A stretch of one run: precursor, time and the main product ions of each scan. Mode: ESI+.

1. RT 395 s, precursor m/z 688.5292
671.4958 100
685.5123 60
133.0841 57
221.1411 41
283.2708 35
337.1072 35
365.1251 34
672.5006 34
686.4931 34
265.1656 33
504.3091 32
673.5103 32
257.2520 29
381.4436 29
261.1722 27
367.2981 27
451.2862 25
590.8406 25
117.0911 25
261.0726 25
161.1158 24
183.2105 24

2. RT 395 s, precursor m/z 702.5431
702.5329 100
365.1338 19
685.5043 18
221.1331 8
133.0850 7
177.1149 7
686.5137 7
105.0336 6
315.2958 5
163.0737 5
427.1602 5
243.1830 4
362.2696 4
123.0870 4
393.2935 4
561.8494 4
259.1997 4
321.1752 4
205.1465 4
297.0542 4
316.2906 4
542.8813 4

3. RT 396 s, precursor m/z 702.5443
685.5078 100
365.1328 51
686.5160 51
271.2695 31
315.2843 26
700.4025 24
133.0881 23
265.1691 23
177.1110 21
163.0740 20
353.2212 20
687.5226 19
397.2389 15
436.5360 15
105.0336 14
117.0922 14
169.0686 14
215.1569 14
285.0632 14
545.3259 14
366.1327 13
555.7626 13

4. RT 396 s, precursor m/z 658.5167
658.5104 100
561.3916 24
641.4863 16
642.4862 13
133.0854 13
643.4843 7
459.2749 6
271.2638 6
365.1382 6
177.1117 5
183.2079 5
562.4004 5
265.1623 5
144.0759 4
309.1842 4
372.1804 4
135.1168 3
165.0797 3
320.1961 3
333.2458 3
441.2682 3
221.1379 3

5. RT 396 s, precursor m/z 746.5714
729.5327 100
730.5388 55
428.1637 42
365.1348 30
221.1451 27
505.3503 25
527.2438 25
498.3391 24
119.0875 23
227.2363 23
421.3405 23
444.0628 23
177.1067 22
183.2133 22
245.0316 22
133.0834 21
237.1619 21
265.1610 21
382.2054 21
427.1234 21
476.1533 21
512.6536 21

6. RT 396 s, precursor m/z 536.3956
536.3887 100
527.8749 53
528.3793 34
133.0855 22
436.7777 22
528.8822 20
530.3530 16
533.3340 12
403.2417 11
437.0056 11
298.1555 10
199.1225 9
214.0384 9
402.7228 9
329.2397 8
437.2760 8
516.3339 8
529.3654 8
171.1094 8
193.9793 8
530.8435 8
106.0366 8

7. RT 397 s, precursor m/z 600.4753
583.4400 100
177.1125 60
133.0850 43
265.1645 36
584.4451 31
221.1390 27
597.4604 27
257.2454 26
301.2743 21
309.1909 19
415.2544 14
271.2584 14
389.3089 12
598.4484 12
283.1833 11
284.1810 11
137.0956 10
302.2796 10
328.2015 10
392.9074 9
597.2733 9
319.1653 9

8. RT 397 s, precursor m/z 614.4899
614.4841 100
597.4554 35
598.4658 17
344.2405 14
415.2536 9
599.4729 9
133.0879 8
177.1109 7
265.1672 6
221.1360 6
326.2286 6
271.2606 5
612.3889 5
145.0275 4
578.4352 4
397.2343 4
166.0777 4
612.4609 4
182.1384 3
211.9809 3
263.1557 3
301.0190 3

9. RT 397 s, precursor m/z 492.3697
492.3634 100
483.8492 80
484.3543 26
486.3270 25
490.3193 23
484.8568 19
384.2323 18
392.7436 17
485.3515 15
455.3454 13
486.8300 13
385.0876 10
489.3673 10
439.3468 9
342.7724 9
265.1367 9
399.7954 9
489.3157 9
133.0882 8
226.0929 8
253.1493 8
355.7033 8

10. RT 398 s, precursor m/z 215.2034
215.2006 100
103.0736 46
117.0898 28
121.1008 24
125.0933 18
131.1068 15
159.1381 15
111.1222 13
177.1627 12
101.0614 11
174.1600 11
95.0877 8
173.1050 8
198.1248 8
98.1050 7
119.0853 7
153.1331 7
169.8606 7
196.1777 7
208.0848 7
97.1035 6
126.0966 6

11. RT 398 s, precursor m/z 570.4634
570.4568 100
553.4339 57
554.4404 25
371.2247 22
177.1113 16
133.0859 11
372.2252 8
271.2580 8
337.1104 8
178.1166 6
282.2070 6
300.2117 6
353.2113 5
316.2836 5
568.3394 4
211.1479 4
505.3189 4
229.9209 4
315.2848 4
359.1956 4
222.1426 4
278.1064 4

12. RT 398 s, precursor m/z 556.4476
556.4414 100
539.4175 78
540.4188 40
371.2275 28
257.2483 24
177.1091 21
301.2720 18
221.1374 17
458.7769 16
133.0873 15
269.2139 14
265.1584 14
350.2739 14
481.3241 13
554.4310 13
136.1124 12
215.1802 12
240.2432 11
130.9998 10
117.0909 10
161.1142 10
282.2066 9

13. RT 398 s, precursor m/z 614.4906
614.4844 100
597.4551 52
344.2438 25
326.2331 20
177.1114 19
598.4575 16
308.2258 14
345.2434 12
133.0847 10
415.2513 10
258.1732 10
260.1418 10
327.2269 10
337.1045 10
339.2436 8
580.4501 8
599.4567 8
416.2648 8
309.6844 7
524.2620 7
123.0782 7
205.1495 6

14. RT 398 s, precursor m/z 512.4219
495.3890 100
496.3890 36
133.0873 28
257.2455 23
327.1995 16
177.1147 12
497.3865 12
301.2650 11
105.0316 11
406.7484 11
328.2081 11
188.1008 10
221.1371 8
283.1798 7
495.2986 7
290.2363 7
265.1643 6
321.2502 6
344.7262 6
506.8577 6
287.1787 6
509.3988 6

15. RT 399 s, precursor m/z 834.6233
834.6108 100
818.5918 6
737.5024 5
817.5834 5
546.2644 5
738.4872 4
283.2666 4
133.0882 3
739.5070 3
131.0741 3
365.1291 3
545.5675 3
691.6397 3
291.0975 3
337.1740 3
633.9455 3
678.8716 3
265.1755 3
175.1043 3
479.8705 3
591.3500 3
499.1873 3

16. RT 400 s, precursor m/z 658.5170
658.5089 100
641.4858 22
642.4833 13
149.0612 6
265.1646 6
133.0858 6
177.1109 5
337.1048 5
365.1289 5
459.2795 5
637.2792 5
156.0728 4
227.0596 4
638.6130 4
643.4813 4
339.2587 4
410.3040 4
460.2888 4
181.1281 3
231.1346 3
233.0309 3
251.0284 3

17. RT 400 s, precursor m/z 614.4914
614.4841 100
597.4578 33
598.4576 15
415.2495 12
337.1005 10
344.2466 8
416.2519 8
315.2790 8
324.2197 7
365.1443 7
600.4769 7
271.2621 6
265.1665 6
326.2341 6
398.2582 6
118.0655 5
371.1713 5
612.4601 5
221.1362 5
599.4770 5
309.1912 5
177.1064 4

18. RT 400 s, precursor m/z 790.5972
790.5897 100
773.5620 15
133.0858 8
774.5599 5
693.4770 3
265.1595 3
221.1372 3
593.3779 3
315.2840 2
591.3892 2
425.1533 2
442.2900 2
209.0785 2
177.1141 2
184.2132 2
276.1535 2
111.1187 2
117.0902 2
159.1006 2
283.2499 2
489.1844 2
175.0984 1

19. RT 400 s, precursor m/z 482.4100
465.3764 100
283.1747 65
466.3809 57
177.1120 29
482.4048 27
133.0849 16
377.3231 10
284.1789 10
384.2272 10
195.1165 8
221.1409 8
222.1358 8
209.1504 7
233.1857 7
295.0940 7
440.2401 7
462.2762 7
137.1351 6
209.0641 6
217.9543 6
218.9889 6
373.1901 6

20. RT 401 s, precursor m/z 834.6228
834.6127 100
737.4971 7
817.5928 7
818.5978 6
482.1906 4
422.3413 3
506.7594 3
528.3586 3
191.0879 3
223.1488 3
133.0870 3
177.1103 3
283.1729 3
309.1843 3
385.1383 3
422.1860 3
693.6650 3
244.1112 3
397.2272 3
786.6877 3
214.0995 3
221.1341 3

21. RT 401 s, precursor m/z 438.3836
421.3530 100
239.1495 39
422.3528 20
133.0839 11
438.3771 11
221.1402 9
189.0484 8
129.0025 6
311.2541 6
324.1507 6
340.2083 6
340.7213 6
125.0049 6
335.2016 6
101.0215 6
127.1472 6
215.1803 6
406.2501 6
417.2632 6
419.6812 6
109.1000 5
151.0977 5

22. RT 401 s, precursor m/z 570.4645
570.4572 100
553.4322 52
371.2255 26
554.4337 15
133.0872 13
221.1396 9
177.1117 9
183.2100 7
315.2803 7
465.3809 7
372.2375 5
327.2080 5
353.2288 5
214.1577 5
227.2364 5
555.4362 5
567.4075 5
203.1409 4
300.2154 4
104.0801 4
528.5140 4
447.2280 4

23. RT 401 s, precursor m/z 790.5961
790.5876 100
773.5657 8
177.0872 5
601.2990 4
134.0916 4
315.2875 4
161.1209 3
441.2807 3
177.1140 3
685.5191 3
133.0861 3
442.6644 2
577.2983 2
633.5499 2
282.9922 2
774.5668 2
103.0400 2
131.0749 2
129.0544 2
273.1615 2
293.1910 2
353.2182 2

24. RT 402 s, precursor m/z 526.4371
509.4035 100
526.4326 74
327.2017 51
510.4063 34
177.1129 19
133.0864 12
328.2024 8
511.4176 8
175.1490 8
309.1904 7
183.2124 6
239.1479 6
255.0644 6
485.1533 6
508.3969 6
99.1199 5
221.1402 5
453.2781 5
494.3035 5
199.1223 5
445.3459 5
500.4230 5

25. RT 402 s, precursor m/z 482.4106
465.3795 100
283.1746 65
482.4036 37
133.0852 36
284.1812 28
466.3779 22
315.2890 17
183.2126 15
177.1114 14
315.1663 13
271.2643 10
377.3298 9
178.1170 9
467.3873 9
141.1127 8
461.7759 8
468.4270 8
450.2756 7
335.1833 7
434.4612 7
125.1294 7
134.0833 7

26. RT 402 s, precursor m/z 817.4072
817.3957 100
177.0883 8
441.2050 5
105.0331 4
129.0531 4
111.0445 3
545.2363 3
495.2559 3
201.1102 3
402.2188 3
123.0437 2
401.2141 2
796.4218 2
178.0949 2
273.1720 2
814.4831 2
745.3488 2
133.0876 2
277.1390 2
813.4466 2
265.1768 2
695.3666 2

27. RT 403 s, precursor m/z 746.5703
746.5593 100
729.5320 14
730.5341 11
271.2650 5
547.3353 5
133.0818 4
177.1123 4
731.5573 3
221.1332 3
421.1756 3
416.0797 3
503.3007 3
151.0414 3
485.3187 3
597.4485 3
223.1574 2
416.0513 2
279.0622 2
457.3684 2
149.1365 2
309.1865 2
366.1442 2

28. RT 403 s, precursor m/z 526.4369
509.4033 100
327.2009 64
526.4294 60
510.4103 41
133.0858 31
328.2035 19
177.1127 10
276.1997 9
451.3295 7
524.2736 7
221.1352 7
257.1742 6
329.1937 6
235.1909 6
178.1140 6
228.2386 6
266.1756 6
511.4069 5
93.0703 5
159.1657 5
183.2067 5
239.1471 5

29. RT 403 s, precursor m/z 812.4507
177.0915 100
201.1125 64
601.3198 48
777.4023 38
401.2185 36
812.4464 33
111.0430 31
378.1964 30
578.2915 28
274.1711 27
673.3891 26
473.2784 25
577.2997 25
796.4021 24
105.0330 22
255.1633 21
474.2837 20
495.2570 20
402.2167 19
129.0555 19
377.1970 19
101.0577 18

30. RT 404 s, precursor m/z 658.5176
658.5096 100
641.4837 22
642.4834 10
133.0868 4
315.2883 4
355.2777 4
339.2510 3
459.2750 3
177.1139 2
265.1681 2
221.1375 2
643.4912 2
117.0920 2
271.2630 2
460.2849 2
359.3180 2
371.2381 2
356.2784 1
248.0288 1
264.1533 1
327.2063 1
335.2198 1

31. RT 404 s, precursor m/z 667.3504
365.1357 100
325.1976 56
664.4670 52
663.4642 32
366.1383 17
665.4751 13
367.2806 12
351.2488 10
326.1993 9
339.2508 6
337.0986 6
367.1464 6
367.2059 5
664.5422 5
327.2057 4
367.3361 4
490.7732 4
539.7543 3
546.3294 3
365.0492 3
341.6725 3
357.2349 3

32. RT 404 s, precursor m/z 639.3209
337.1054 100
325.1969 84
338.1019 27
322.2705 22
133.0847 22
326.2007 21
459.2795 15
221.1347 13
177.1139 11
315.2864 11
624.4238 11
271.2628 10
291.1978 10
637.4115 9
339.2521 9
453.3303 8
636.4205 8
577.0571 8
121.1053 7
460.2841 7
265.1637 7
183.2194 7

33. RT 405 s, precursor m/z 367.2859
365.1353 100
365.2646 15
325.1876 5
285.1471 3
142.9944 3
219.0447 3
255.1311 2
95.0857 2
159.0278 2
203.0162 2
243.0932 2
348.7401 2
210.1176 2
214.2421 2
261.2270 2
280.1128 2
349.1818 2
125.0582 2
143.9805 2
199.0018 2
243.0250 2
321.1469 2

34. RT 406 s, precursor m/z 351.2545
351.2506 100
151.0954 13
333.2968 4
349.2680 4
230.1398 3
348.2350 3
133.0853 3
152.1022 3
349.1855 2
311.1962 2
348.7429 2
335.3047 2
129.0679 2
303.1166 2
333.1406 2
271.0817 2
331.2958 2
193.0720 2
295.1827 2
309.1248 2
95.0857 2
121.1009 2

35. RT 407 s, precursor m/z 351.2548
151.0962 100
333.3021 25
348.7397 17
133.0855 16
152.1033 14
141.8791 12
311.2716 12
244.1236 12
105.0724 10
227.1165 10
295.1896 10
348.2446 10
98.9782 10
230.9412 10
241.0298 10
144.0712 10
153.1105 10
91.0519 9
111.1187 9
127.1467 9
138.1218 9
154.9941 9

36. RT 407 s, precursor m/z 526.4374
509.4043 100
526.4299 62
327.1999 58
510.4075 24
177.1133 16
133.0861 14
315.2887 10
271.2628 7
511.4160 7
221.1384 6
309.1939 6
523.2166 6
328.2040 6
283.1687 4
183.2102 4
127.1480 3
524.2203 3
239.1474 3
266.1734 2
316.2919 2
377.3268 2
205.1467 2

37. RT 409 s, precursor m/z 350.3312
151.0970 100
333.2971 47
133.0864 26
255.1564 9
134.0901 9
148.9932 9
199.1392 8
334.2952 8
285.1806 7
93.0684 7
251.0692 7
331.2615 7
272.2647 7
309.2121 7
159.1155 7
306.1324 7
113.1273 6
120.0746 6
120.9608 6
139.1120 6
153.1036 6
91.0556 6

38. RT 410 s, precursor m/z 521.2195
521.2127 100
321.1736 26
233.1136 18
190.0283 14
297.1718 14
322.1699 13
519.3721 13
125.0960 10
191.0754 10
507.5158 10
95.0605 10
171.1198 10
189.0957 10
364.8629 10
119.0874 9
145.0668 9
149.0489 9
265.1074 9
267.1672 9
280.1061 9
206.1160 8
291.1279 8

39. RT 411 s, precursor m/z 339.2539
337.1047 100
339.2495 65
317.2017 6
336.2400 5
297.2087 4
307.2643 4
112.9941 4
155.9809 4
300.1985 4
113.9664 4
127.1101 4
167.0554 4
265.2274 4
194.0237 4
205.1325 4
104.0618 3
131.9460 3
210.1350 3
211.1335 3
336.7397 3
140.9947 3
153.9882 3

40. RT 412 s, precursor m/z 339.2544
339.2507 100
337.1042 27
337.2307 1
201.0270 1
153.0201 1
275.2027 1
293.2117 1
199.0256 1
163.0737 1
337.2647 1
315.1546 1
178.0027 1
226.1049 1
111.1125 1
145.1065 1
182.0021 1
313.1501 1
321.2433 1
165.1642 1
223.2080 1
233.1625 1
277.0928 1

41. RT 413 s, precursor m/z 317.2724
299.2563 100
225.2198 41
149.0596 20
226.2254 19
300.2615 17
137.1288 14
243.2294 14
123.1168 14
221.2250 10
105.0340 9
205.1638 8
109.1005 7
207.0565 7
150.0627 7
95.0842 6
106.0387 6
127.1446 6
131.0021 6
136.1195 6
142.1635 6
279.1647 6
103.0772 6

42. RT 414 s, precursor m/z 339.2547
337.1040 100
199.0248 5
217.0380 5
293.2865 3
337.1904 3
116.0691 3
219.0372 3
195.0685 3
294.1285 3
235.0387 3
238.0387 3
99.0507 3
210.0342 3
135.9989 2
140.9971 2
274.0692 2
284.2381 2
307.2690 2
320.2248 2
325.2688 2
109.0991 2
150.9829 2

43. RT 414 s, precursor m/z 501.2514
501.2453 100
499.3765 18
498.3683 10
368.7018 10
211.1943 9
301.1433 9
142.9374 8
467.3305 8
161.1210 8
191.0715 8
243.1337 8
279.1637 8
300.2112 8
119.0854 8
131.0932 8
263.1977 8
283.2098 8
407.2528 8
124.8961 7
133.0699 7
156.0505 7
197.1522 7

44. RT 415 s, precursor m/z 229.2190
229.2156 100
103.0750 36
187.1687 19
148.0555 16
117.0900 14
195.1768 14
125.0973 11
123.1167 10
135.1140 10
131.1054 10
209.1911 9
173.1578 8
127.1147 7
167.1443 7
171.1382 7
101.1275 7
152.1187 7
107.0860 7
196.1861 7
109.1007 6
111.0797 6
186.1019 6

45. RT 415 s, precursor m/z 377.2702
377.2667 100
195.1238 17
177.1154 7
281.2473 6
133.0878 6
282.2451 4
337.1054 4
213.0448 4
207.9817 3
113.1295 3
166.0829 3
176.9960 3
196.1305 3
152.0648 3
225.0447 3
339.2722 3
351.7729 3
227.2365 3
247.2029 3
269.2003 3
331.1694 3
152.0084 3

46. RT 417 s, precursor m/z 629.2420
629.2342 100
105.0345 20
163.0714 14
261.1112 12
427.3508 11
91.0557 10
142.1113 9
288.1130 9
464.2320 9
212.1286 8
627.3741 8
133.1020 8
141.1130 8
340.2743 8
205.1239 8
241.1873 8
271.1112 8
548.3636 8
150.0631 7
153.1233 7
375.3212 7
113.1041 7

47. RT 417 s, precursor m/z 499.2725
499.2674 100
135.0775 9
255.0931 8
497.4225 8
281.2456 8
300.2076 8
221.1510 7
497.3448 7
229.1648 7
133.1043 6
111.8914 6
155.0956 6
217.8575 6
189.1158 6
318.9876 6
392.7577 6
421.3593 6
423.3553 6
147.1134 6
232.9581 6
333.3040 6
121.1009 5

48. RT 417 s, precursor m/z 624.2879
163.0748 100
221.1169 41
164.0784 26
105.0327 22
323.1884 14
337.1061 13
340.2553 12
93.0704 10
311.2576 10
214.1170 10
295.2067 10
311.1980 10
395.3667 10
133.0974 9
185.7791 9
251.2333 9
306.1326 9
220.7638 9
259.0751 9
382.3554 9
396.2806 9
427.3585 9

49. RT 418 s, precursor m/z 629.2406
629.2363 100
261.1073 14
163.0760 9
269.2092 6
338.2046 6
445.3672 6
105.0307 5
133.0951 5
334.2741 5
135.0799 4
175.1122 4
370.2268 4
575.4154 4
136.9187 4
357.1712 4
475.7806 4
586.2311 4
626.4036 4
237.1559 4
283.1563 4
354.2573 4
397.2140 4

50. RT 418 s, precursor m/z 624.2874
163.0745 100
105.0340 26
221.1180 19
164.0787 13
622.4611 12
106.0392 10
621.3967 9
369.1367 8
621.4532 7
336.2916 7
165.0824 6
607.2593 6
620.4612 6
624.2800 6
311.1876 5
135.0452 5
213.1173 5
281.2523 5
427.1707 5
586.3226 5
239.1271 4
273.1715 4

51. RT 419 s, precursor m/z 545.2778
298.1998 100
280.1902 66
273.1807 52
316.2112 28
317.1891 22
542.4847 20
299.2067 17
384.3739 15
109.1032 12
177.1627 12
220.9560 12
133.0882 11
265.1497 11
237.0702 10
274.2108 10
321.2504 10
385.3492 10
426.1503 10
123.1158 10
216.1177 10
239.1690 10
288.1840 10

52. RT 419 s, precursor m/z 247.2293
229.2160 100
247.2271 32
230.2192 21
117.0890 11
131.1040 10
245.1344 10
109.1073 8
103.0748 8
107.0844 8
121.0878 7
221.1451 7
209.1884 7
137.1421 7
151.1441 7
104.0821 6
111.0810 6
135.0775 6
108.0879 6
121.1027 6
142.0592 6
145.1214 6
147.1182 6

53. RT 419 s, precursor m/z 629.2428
629.2357 100
261.1056 11
627.3997 10
377.2566 8
227.1315 7
105.0346 6
606.3201 6
129.9845 6
164.0754 6
417.0985 5
151.1173 5
388.2273 5
409.1248 5
610.4615 5
149.0224 5
166.0239 5
167.1421 5
251.1934 5
315.1249 5
506.2672 5
279.2417 5
318.2175 5

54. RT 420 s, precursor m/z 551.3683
326.2325 100
282.1268 73
546.3509 47
308.2216 40
251.1970 33
298.2011 28
549.3751 25
113.9775 25
509.3269 21
548.3764 20
145.1017 17
511.3400 16
528.3478 16
119.0866 15
267.1552 15
547.3582 15
327.2357 14
283.1302 14
342.1727 13
296.1915 13
513.3918 12
544.3561 12

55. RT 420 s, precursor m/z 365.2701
285.1310 100
243.0970 86
303.1436 55
363.2457 51
321.1594 50
359.7462 40
344.1728 36
92.9668 35
140.9852 34
125.9873 33
149.0297 33
301.1536 31
163.0804 30
342.1690 30
346.2713 30
116.9693 29
142.9992 29
166.9835 29
177.0032 29
221.1451 29
131.0067 27
281.1322 27

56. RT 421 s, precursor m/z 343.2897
163.0743 100
105.0335 69
251.2373 45
233.2252 37
279.2349 25
135.1122 25
325.2733 24
95.0872 20
252.2385 15
109.1019 14
234.2333 14
269.2486 14
301.1467 11
121.1015 9
191.1786 9
200.1255 9
100.0386 9
107.0896 9
113.0935 9
165.1565 9
219.2155 9
213.0621 9

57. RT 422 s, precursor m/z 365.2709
365.2658 100
345.2397 23
333.1975 20
363.2470 20
305.1696 19
116.9490 17
125.0627 17
141.9786 17
113.9664 16
185.1103 16
238.0233 15
105.0337 15
166.9809 15
167.0811 15
190.0147 15
190.9931 15
106.0305 13
151.0928 13
159.1116 13
285.2782 13
344.1728 13
234.2284 13

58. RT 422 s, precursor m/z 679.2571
365.1363 100
337.1045 83
366.1357 30
338.1110 18
516.9352 11
379.2104 11
603.3000 11
339.3207 10
519.8281 10
240.0892 10
269.2385 10
351.0721 10
593.4699 10
167.1120 9
175.1438 9
177.1124 9
332.1941 9
341.0738 9
258.1606 8
271.1047 8
154.1215 8
213.0099 8

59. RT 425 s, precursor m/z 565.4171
565.4113 100
556.9016 22
557.4033 17
559.3729 12
133.0860 10
311.1910 10
546.8596 9
559.8580 9
175.0938 7
134.0880 7
355.2198 7
214.0531 6
262.1246 6
100.1222 6
147.1134 6
221.1511 6
294.1794 6
348.2092 6
144.0760 6
211.1047 6
257.1233 6
295.6921 6

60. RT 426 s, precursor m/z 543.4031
534.8843 100
535.3870 72
537.3616 36
133.0851 29
536.8867 25
377.2143 23
535.8834 23
428.7608 20
333.1916 20
117.0900 19
541.3995 19
507.5253 17
537.8646 17
102.0682 16
338.6874 16
480.4676 16
490.8704 15
320.2035 15
436.7939 15
538.9048 15
159.1182 14
259.2512 14

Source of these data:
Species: Homo sapiens
Instrument: maXis
Study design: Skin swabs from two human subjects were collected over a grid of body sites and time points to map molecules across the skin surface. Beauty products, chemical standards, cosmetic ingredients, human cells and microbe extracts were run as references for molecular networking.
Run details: material: skin swab
Data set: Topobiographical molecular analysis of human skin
